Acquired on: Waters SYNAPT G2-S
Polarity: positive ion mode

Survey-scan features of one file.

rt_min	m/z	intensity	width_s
19.82	753.4770	3.7e2	66
19.90	499.1518	1.4e3	147
19.90	533.3421	7.1e2	86
19.90	607.3889	6.3e2	69
19.96	701.4129	7.3e2	37
19.96	614.4815	6.8e2	111
19.96	262.7578	5.4e2	123
19.96	143.1182	4.2e2	29
19.96	456.6007	3.5e2	57
20.04	244.7869	6.7e2	122
20.04	271.1526	6.2e2	167
20.04	649.4209	6.0e2	37
20.04	551.3286	5.3e2	36
20.04	473.3194	4.6e2	86
20.04	575.5007	4.4e2	33
20.04	566.6164	4.0e2	24
20.04	278.1072	3.5e2	41
20.09	489.3166	7.3e2	101
20.09	452.6061	6.2e2	90
20.09	468.5794	5.9e2	143
20.09	304.7417	5.9e2	57
20.09	144.1020	5.6e2	66
20.09	470.5744	4.8e2	41
20.09	338.6865	4.6e2	74
20.09	635.4099	4.1e2	20
20.15	170.1291	9.6e2	49
20.15	505.1037	7.1e2	189
20.15	803.6442	6.4e2	94
20.15	457.2992	5.2e2	52
20.15	158.1541	4.2e2	37
20.15	685.4377	4.2e2	49
20.15	112.1129	3.1e2	24
20.23	487.5054	1.4e3	262
20.23	429.2426	6.3e2	37
20.23	452.6087	6.2e2	45
20.23	162.0915	5.4e2	32
20.23	658.5162	3.8e2	37
20.29	489.0564	7.7e2	37
20.29	119.0892	7.1e2	57
20.29	533.3338	5.4e2	37
